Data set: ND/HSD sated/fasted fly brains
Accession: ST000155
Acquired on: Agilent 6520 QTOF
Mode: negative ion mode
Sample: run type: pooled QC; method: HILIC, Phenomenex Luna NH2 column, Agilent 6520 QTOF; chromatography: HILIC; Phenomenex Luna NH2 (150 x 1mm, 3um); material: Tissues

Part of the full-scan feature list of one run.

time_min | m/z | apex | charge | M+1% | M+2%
12.33 | 616.552 | 3.4e3 | 1 | 17 | -
12.33 | 388.711 | 3.0e3 | - | - | -
12.35 | 270.797 | 2.0e4 | - | - | -
12.35 | 560.589 | 1.2e4 | - | - | -
12.35 | 328.755 | 7.5e3 | - | - | -
12.35 | 564.584 | 6.0e3 | - | - | -
12.35 | 957.971 | 4.6e3 | - | - | -
12.36 | 94.925 | 8.9e3 | - | - | -
12.36 | 506.625 | 4.6e3 | - | - | -
12.38 | 386.714 | 5.3e3 | - | - | -
12.38 | 330.752 | 3.7e3 | - | - | -
12.41 | 620.545 | 5.2e3 | - | - | -
12.43 | 955.974 | 1.2e4 | 1 | 22 | -
12.43 | 258.920 | 5.0e3 | 1 | 22 | -
12.43 | 330.918 | 3.0e3 | - | - | -
12.43 | 676.507 | 2.9e3 | - | - | -
12.46 | 805.985 | 1.6e4 | - | - | -
12.46 | 119.036 | 3.8e3 | - | - | -
12.46 | 250.834 | 2.8e3 | - | - | -
12.46 | 705.991 | 2.5e3 | - | - | -
12.51 | 117.012 | 1.3e4 | - | - | -
12.51 | 119.009 | 5.5e3 | - | - | -
12.51 | 280.939 | 2.6e3 | - | - | -
12.53 | 141.058 | 9.8e4 | 1 | 6 | -
12.53 | 59.047 | 2.1e4 | - | - | -
12.53 | 806.002 | 1.1e4 | 1 | 20 | -
12.53 | 363.022 | 4.6e3 | 1 | 15 | -
12.53 | 119.075 | 4.0e3 | - | - | -
12.53 | 321.014 | 3.9e3 | - | - | -
12.53 | 175.085 | 3.7e3 | - | - | -
12.53 | 403.016 | 2.6e3 | - | - | -
12.55 | 362.940 | 2.7e3 | - | - | -
12.55 | 445.020 | 2.5e3 | - | - | -
12.56 | 305.065 | 1.2e4 | 1 | 13 | -
12.56 | 345.057 | 7.3e3 | - | - | -
12.56 | 304.983 | 4.5e3 | - | - | -
12.56 | 152.980 | 2.6e3 | - | - | -
12.60 | 141.016 | 1.0e5 | 1 | 5 | -
12.60 | 387.024 | 9.8e3 | - | - | -
12.60 | 223.019 | 8.4e3 | - | - | -
12.60 | 304.938 | 5.0e3 | - | - | -
12.60 | 469.026 | 4.1e3 | - | - | -
12.60 | 468.942 | 3.0e3 | - | - | -
12.60 | 152.938 | 2.4e3 | - | - | -
12.60 | 256.851 | 2.4e3 | - | - | -
12.61 | 387.066 | 8.8e3 | - | - | -
12.61 | 223.063 | 7.7e3 | - | - | -
12.61 | 411.027 | 6.2e3 | - | - | -
12.61 | 177.026 | 6.1e3 | - | - | -
12.61 | 154.104 | 4.8e3 | - | - | -
12.61 | 173.000 | 2.9e3 | - | - | -
12.61 | 207.112 | 2.6e3 | - | - | -
12.63 | 154.062 | 5.5e3 | 1 | 13 | -
12.63 | 280.971 | 2.9e3 | - | - | -
12.63 | 280.895 | 2.5e3 | - | - | -
12.66 | 402.975 | 2.6e3 | - | - | -
12.68 | 427.016 | 3.5e3 | - | - | -
12.68 | 218.103 | 2.4e3 | - | - | -
12.83 | 344.935 | 2.5e3 | - | - | -
12.85 | 128.035 | 2.0e4 | - | - | -
12.85 | 805.985 | 1.7e4 | - | - | -
12.85 | 150.016 | 3.2e3 | - | - | -
12.85 | 185.993 | 2.6e3 | - | - | -
12.85 | 705.991 | 2.4e3 | 1 | 23 | -
12.86 | 210.037 | 3.5e3 | - | - | -
12.90 | 450.976 | 2.9e3 | - | - | -
12.91 | 328.983 | 9.8e3 | 1 | 13 | -
12.91 | 345.014 | 7.4e3 | - | - | -
12.91 | 492.988 | 3.7e3 | 1 | 19 | -
12.93 | 410.986 | 6.7e3 | 1 | 14 | -
12.95 | 263.011 | 3.4e3 | - | - | -
12.96 | 434.947 | 2.7e3 | 1 | 18 | -
13.01 | 368.975 | 4.8e3 | - | - | -
13.01 | 181.009 | 3.6e3 | - | - | -
13.03 | 246.980 | 1.0e4 | 1 | 10 | -
13.10 | 352.944 | 3.6e3 | - | - | -
13.15 | 286.972 | 4.7e3 | - | - | -
13.25 | 198.965 | 2.8e3 | - | - | -
13.26 | 270.940 | 3.0e3 | - | - | -
13.33 | 176.983 | 1.2e4 | 1 | 8 | 7
13.35 | 204.970 | 3.4e3 | - | - | -
13.38 | 188.939 | 6.6e3 | - | - | -
13.48 | 294.902 | 3.4e3 | - | - | -
13.96 | 135.030 | 3.1e3 | - | - | -
14.26 | 978.985 | 3.7e3 | 2 | 100 | -
14.30 | 194.939 | 2.5e3 | - | - | -
14.40 | 965.472 | 2.9e3 | 1 | 44 | -
14.45 | 964.971 | 3.3e3 | - | - | -
14.46 | 173.104 | 6.7e3 | - | - | -
14.83 | 337.077 | 4.6e3 | 1 | 16 | -
15.36 | 207.069 | 3.9e3 | - | - | -
15.86 | 145.098 | 3.3e3 | - | - | -
15.95 | 132.030 | 5.5e4 | 1 | 5 | 2
15.95 | 287.049 | 3.4e3 | - | - | -
15.95 | 303.024 | 3.1e3 | - | - | -
15.96 | 169.986 | 9.1e3 | 1 | 5 | 9
15.96 | 154.012 | 8.9e3 | 1 | 13 | -
15.98 | 115.004 | 3.2e3 | - | - | -
16.08 | 540.053 | 9.7e3 | 1 | 21 | -
16.08 | 662.101 | 7.1e3 | 1 | 23 | 7
16.08 | 317.039 | 2.5e3 | - | - | -
16.08 | 578.008 | 2.5e3 | - | - | -
16.11 | 301.065 | 2.5e3 | - | - | -
16.15 | 146.046 | 6.6e4 | 1 | 7 | 1
16.15 | 184.001 | 9.3e3 | 1 | 7 | 9
16.16 | 168.028 | 7.2e3 | - | - | -
16.16 | 331.055 | 2.8e3 | 1 | 19 | 17
16.16 | 315.081 | 2.6e3 | - | - | -
16.18 | 128.035 | 7.9e3 | - | - | -
16.58 | 220.887 | 2.6e3 | - | - | -
16.65 | 132.936 | 2.8e3 | - | - | -
17.00 | 138.941 | 2.5e3 | - | - | -
17.36 | 274.104 | 6.9e3 | 1 | 21 | -
18.03 | 258.038 | 3.1e3 | - | - | -
18.18 | 172.958 | 2.5e4 | - | - | -
18.21 | 239.017 | 3.1e3 | - | - | -
18.36 | 154.947 | 1.6e4 | - | - | -
18.41 | 136.937 | 4.2e3 | - | - | -
18.41 | 173.957 | 3.0e3 | - | - | -
18.53 | 560.140 | 2.7e3 | 1 | 20 | 11
18.55 | 194.905 | 2.8e3 | - | - | -
18.68 | 234.922 | 3.1e3 | - | - | -
18.75 | 306.077 | 2.4e4 | 1 | 17 | 9
18.81 | 370.868 | 3.4e3 | - | - | -
18.85 | 288.909 | 4.1e3 | - | - | -
18.86 | 396.865 | 2.5e3 | - | - | -
18.88 | 352.858 | 2.6e3 | 1 | 34 | 31
18.90 | 232.925 | 2.1e4 | - | - | -
18.90 | 208.934 | 5.0e3 | - | - | -
18.90 | 336.898 | 4.3e3 | - | - | -
18.91 | 286.912 | 9.1e3 | 1 | 19 | -
18.91 | 310.902 | 5.3e3 | - | - | -
18.91 | 293.891 | 2.6e3 | - | - | -
18.93 | 292.891 | 9.3e3 | - | - | -
18.93 | 364.889 | 3.7e3 | - | - | -
18.95 | 233.924 | 3.6e3 | - | - | -
18.95 | 194.908 | 3.6e3 | - | - | -
19.03 | 329.030 | 1.8e4 | 1 | 11 | -
19.03 | 248.972 | 1.4e4 | - | - | -
19.03 | 188.056 | 1.0e4 | - | - | -
19.03 | 344.005 | 8.2e3 | 1 | 12 | -
19.03 | 291.083 | 3.1e3 | - | - | -
19.05 | 504.077 | 2.5e3 | 1 | 19 | -
19.06 | 130.051 | 4.7e4 | 1 | 7 | -
19.06 | 371.071 | 3.2e3 | 1 | 22 | -
19.06 | 211.996 | 2.4e3 | - | - | -
19.08 | 174.040 | 3.1e5 | 1 | 9 | 2
19.08 | 115.004 | 6.8e3 | - | - | -
19.08 | 114.020 | 6.8e3 | - | - | -
19.08 | 196.022 | 5.5e3 | - | - | -
19.10 | 88.041 | 5.4e3 | - | - | -
19.10 | 156.030 | 5.2e3 | - | - | -
19.21 | 137.043 | 3.2e4 | - | - | -
19.21 | 119.036 | 7.6e3 | - | - | -
19.21 | 115.018 | 7.5e3 | - | - | -
19.21 | 174.967 | 3.1e3 | - | - | -
19.23 | 133.029 | 3.4e4 | 1 | 4 | -
19.23 | 232.941 | 3.4e3 | - | - | -
19.26 | 172.973 | 1.6e4 | - | - | -
19.26 | 154.963 | 9.7e3 | - | - | -
19.26 | 237.003 | 3.7e3 | - | - | -
19.26 | 241.016 | 2.6e3 | - | - | -
19.28 | 171.021 | 4.2e3 | - | - | -
19.30 | 531.103 | 3.3e3 | - | - | -
19.31 | 264.056 | 2.5e3 | - | - | -
19.35 | 291.095 | 3.4e3 | - | - | -
19.38 | 194.912 | 1.2e4 | - | - | -
19.43 | 606.076 | 9.4e3 | 1 | 23 | 7
19.43 | 232.929 | 6.2e3 | - | - | -
19.45 | 172.961 | 1.5e4 | - | - | -
19.45 | 334.868 | 2.5e3 | - | - | -
19.46 | 252.918 | 1.0e4 | - | - | -
19.46 | 274.894 | 2.8e3 | - | - | -
19.48 | 112.939 | 4.5e3 | - | - | -
19.48 | 118.943 | 3.0e3 | - | - | -
19.51 | 292.893 | 5.2e3 | - | - | -
19.51 | 425.082 | 4.0e3 | - | - | -
19.53 | 336.899 | 3.4e3 | - | - | -
19.55 | 194.908 | 1.2e4 | - | - | -
19.56 | 288.951 | 8.1e3 | 1 | 16 | 11
19.56 | 272.884 | 5.2e3 | 1 | 18 | -
19.56 | 366.927 | 3.3e3 | - | - | -
19.56 | 136.937 | 3.3e3 | - | - | -
19.56 | 291.083 | 2.5e3 | - | - | -
19.60 | 565.048 | 7.4e3 | 1 | 19 | -
19.60 | 174.041 | 6.5e3 | - | - | -
19.60 | 133.014 | 2.5e3 | - | - | -
19.61 | 171.067 | 4.1e3 | - | - | -
19.61 | 207.069 | 3.1e3 | - | - | -
19.68 | 502.010 | 4.2e3 | - | - | -
19.70 | 361.075 | 2.5e4 | - | - | -
19.70 | 424.033 | 8.7e3 | - | - | -
19.70 | 291.083 | 3.4e3 | - | - | -
19.70 | 368.038 | 3.2e3 | - | - | -
19.71 | 346.056 | 1.0e5 | 1 | 13 | -
19.71 | 693.117 | 3.7e3 | 1 | 27 | -
19.71 | 466.015 | 3.4e3 | 1 | 21 | -
19.71 | 360.073 | 3.3e3 | - | - | -
19.73 | 444.031 | 1.7e4 | 1 | 13 | -
19.73 | 112.938 | 6.8e3 | - | - | -
